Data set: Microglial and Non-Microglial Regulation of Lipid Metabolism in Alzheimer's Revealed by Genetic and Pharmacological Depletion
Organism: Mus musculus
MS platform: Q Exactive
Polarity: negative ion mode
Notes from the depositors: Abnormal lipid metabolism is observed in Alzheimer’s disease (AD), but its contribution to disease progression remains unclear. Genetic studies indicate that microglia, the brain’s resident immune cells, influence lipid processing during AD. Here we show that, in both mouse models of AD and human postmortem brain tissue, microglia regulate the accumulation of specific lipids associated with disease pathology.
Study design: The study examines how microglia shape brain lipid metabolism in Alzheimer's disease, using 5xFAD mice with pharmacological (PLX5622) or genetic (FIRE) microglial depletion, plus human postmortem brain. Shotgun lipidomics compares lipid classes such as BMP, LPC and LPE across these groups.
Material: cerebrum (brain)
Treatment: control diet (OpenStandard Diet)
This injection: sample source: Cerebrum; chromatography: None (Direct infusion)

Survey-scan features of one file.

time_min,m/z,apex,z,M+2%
1.84,959.420,4.1e5,-,-
1.84,641.946,4.0e5,-,-
1.84,593.128,4.0e5,1,-
1.84,710.443,4.0e5,-,-
1.84,841.925,3.9e5,-,-
1.84,779.425,3.7e5,1,-
1.84,567.373,3.6e5,1,-
1.84,850.926,3.5e5,-,-
1.84,809.430,3.5e5,1,-
1.84,759.432,3.3e5,-,-
1.84,893.428,3.3e5,-,-
1.84,619.258,3.1e5,1,-
1.84,726.369,3.0e5,1,-
1.84,900.923,3.0e5,-,-
1.84,942.419,2.9e5,1,-
1.84,992.415,2.9e5,2,-
1.84,751.336,2.8e5,1,-
1.84,833.927,2.7e5,-,-
1.84,774.936,2.7e5,-,-
1.84,711.487,2.7e5,1,-
1.84,707.310,2.6e5,1,-
1.84,611.399,2.5e5,-,-
1.84,783.929,2.5e5,1,-
1.84,577.454,2.4e5,-,-
1.84,778.899,2.3e5,-,-
1.84,795.363,2.2e5,1,-
1.84,933.920,2.1e5,-,-
1.84,934.940,2.1e5,-,-
1.84,734.939,2.1e5,-,-
1.84,811.895,2.0e5,-,-
1.84,755.513,2.0e5,1,-
1.84,917.925,1.9e5,-,-
1.84,968.941,1.9e5,-,-
1.84,591.169,1.9e5,-,-
1.84,567.434,1.8e5,-,-
1.84,907.924,1.8e5,-,-
1.84,810.526,1.8e5,1,-
1.84,839.388,1.7e5,1,-
1.84,961.885,1.7e5,-,-
1.84,727.482,1.6e5,-,-
1.84,883.415,1.6e5,1,-
1.84,695.907,1.6e5,-,-
1.84,655.425,1.6e5,-,-
1.84,861.892,1.6e5,-,-
1.84,767.274,1.6e5,-,-
1.84,975.415,1.6e5,-,-
1.84,668.444,1.6e5,-,-
1.84,705.352,1.6e5,-,-
1.84,628.909,1.5e5,-,-
1.84,894.887,1.5e5,-,-
1.84,645.910,1.5e5,-,-
1.84,811.300,1.4e5,-,-
1.84,870.944,1.4e5,-,-
1.84,718.440,1.4e5,-,-
1.84,606.961,1.3e5,-,-
1.84,607.310,1.3e5,-,-
1.84,792.437,1.3e5,-,-
1.84,899.352,1.3e5,-,-
1.84,683.936,1.3e5,-,-
1.84,556.965,1.3e5,-,-
1.84,768.437,1.2e5,-,-
1.84,878.892,1.2e5,-,-
1.84,994.881,1.2e5,-,-
1.84,756.380,1.2e5,-,-
1.84,722.949,1.2e5,-,-
1.84,955.529,1.2e5,-,-
1.84,775.436,1.1e5,-,-
1.84,621.122,1.1e5,-,-
1.84,550.947,1.1e5,-,-
1.84,855.326,1.1e5,-,-
1.84,802.956,1.1e5,-,-
1.84,934.421,1.1e5,-,-
1.84,588.954,9.6e4,-,-
1.84,894.941,8.5e4,-,-
1.85,735.399,5.0e5,1,-
1.85,623.435,4.5e5,1,20
1.85,595.404,3.2e5,1,-
1.85,575.232,3.2e5,1,-
1.85,631.383,2.8e5,1,-
1.85,551.378,2.6e5,1,-
1.85,639.430,2.0e5,-,-
1.85,611.435,1.6e5,-,-
1.85,632.423,1.6e5,-,-
1.85,671.457,1.5e5,-,-
1.85,628.369,1.4e5,-,-
1.85,743.513,1.3e5,-,-
1.85,828.896,1.3e5,-,-
1.85,583.404,1.2e5,-,-
1.85,916.919,1.2e5,-,-
1.85,595.238,1.1e5,-,-
1.85,866.921,1.0e5,-,-
1.86,572.307,7.6e5,1,-
1.86,579.409,6.1e5,1,-
1.86,603.388,6.0e5,1,-
1.86,567.533,4.0e5,1,-
1.86,766.536,2.2e5,-,-
1.86,566.440,2.1e5,-,-
1.86,583.331,2.0e5,-,-
1.86,676.404,1.6e5,-,-
1.86,627.430,1.6e5,-,-
1.86,655.462,1.5e5,-,-
1.86,799.539,1.5e5,-,-
1.86,749.378,1.3e5,-,-
1.86,699.488,1.2e5,-,-
1.86,567.409,1.1e5,-,-
1.86,574.277,9.0e4,-,-
1.86,627.358,8.0e4,-,-
1.86,602.317,1.6e5,-,-
1.86,565.518,1.6e5,-,-
1.86,667.353,1.1e5,-,-
2.06,834.526,4.7e6,1,16
2.06,678.432,4.6e6,1,9
2.06,885.546,2.5e6,1,16
2.06,788.541,1.5e6,1,13
2.06,693.468,1.1e6,1,8
2.06,986.834,8.7e5,1,2
2.06,888.620,7.1e5,1,22
2.06,778.511,6.7e5,1,7
2.06,708.434,6.6e5,1,27
2.06,810.526,5.2e5,1,13
2.06,857.514,5.1e5,1,13
2.06,883.530,5.0e5,1,-
2.06,786.526,4.8e5,1,-
2.06,572.306,4.4e5,1,-
2.06,686.473,4.1e5,1,10
2.06,838.556,4.1e5,1,15
2.06,952.832,2.6e5,-,-
2.06,794.544,2.2e5,1,26
2.06,886.841,2.1e5,1,-
2.06,578.272,1.9e5,1,-
2.06,591.400,1.9e5,1,-
2.06,592.946,1.8e5,1,9
2.06,747.515,1.7e5,1,-
2.06,559.951,1.7e5,-,-
2.06,642.943,1.7e5,-,-
2.06,882.525,1.6e5,-,-
2.06,718.463,1.6e5,1,-
2.06,760.510,1.5e5,1,48
2.06,673.479,1.5e5,1,-
2.06,766.536,1.5e5,1,64
2.06,726.369,1.5e5,1,-
2.06,609.947,1.4e5,-,-
2.06,744.479,1.4e5,1,-
2.06,692.940,1.4e5,-,-
2.06,565.436,1.3e5,1,-
2.06,848.540,1.3e5,1,-
2.06,701.510,1.2e5,1,-
2.06,909.546,1.2e5,1,-
2.06,619.413,1.2e5,2,-
2.06,832.511,1.2e5,1,-
2.06,725.935,1.1e5,1,-
2.06,878.600,1.1e5,1,-
2.06,904.615,1.1e5,1,-
2.06,775.932,1.1e5,1,-
2.06,881.515,1.1e5,-,-
2.06,742.937,1.1e5,-,-
2.06,792.933,1.1e5,-,-
2.06,675.939,1.0e5,1,-
2.06,774.541,1.0e5,1,29
2.06,816.573,1.0e5,1,-
2.06,824.542,9.9e4,1,-
2.06,602.317,9.9e4,1,-
2.06,825.929,9.8e4,1,-
2.06,709.368,9.4e4,1,29
2.06,709.940,9.3e4,1,-
2.06,906.631,9.3e4,1,-
2.06,746.510,8.4e4,-,-
2.06,875.926,8.4e4,1,-
2.06,625.941,8.0e4,-,-
2.06,878.494,8.0e4,1,24
2.06,863.562,7.4e4,1,-
2.06,886.603,7.2e4,1,-
2.06,628.369,7.1e4,-,-
2.06,925.922,7.0e4,-,-
2.06,958.917,6.8e4,-,-
2.06,908.921,6.7e4,1,-
2.06,659.547,6.7e4,1,-
2.06,862.605,6.7e4,1,-
2.06,808.510,6.6e4,1,-
2.06,970.936,6.5e4,-,-
2.06,865.499,6.5e4,1,-
2.06,992.920,6.4e4,-,-
2.06,756.379,6.4e4,1,-
2.06,858.924,6.3e4,1,-
2.06,892.926,6.3e4,-,-
2.06,806.544,6.3e4,-,-
2.06,608.283,6.3e4,1,44
2.06,726.541,6.2e4,-,-
2.06,759.937,6.1e4,-,-
2.06,975.918,6.0e4,1,-
2.06,773.530,5.9e4,-,-
2.06,808.928,5.8e4,1,-
2.06,750.541,5.8e4,-,-
2.06,942.922,5.7e4,-,-
2.06,832.546,5.5e4,1,-
2.06,804.573,5.3e4,-,-
2.06,626.948,5.3e4,-,-
2.11,890.636,1.3e5,1,-
2.11,973.780,1.1e5,1,31
2.11,659.944,9.8e4,-,-
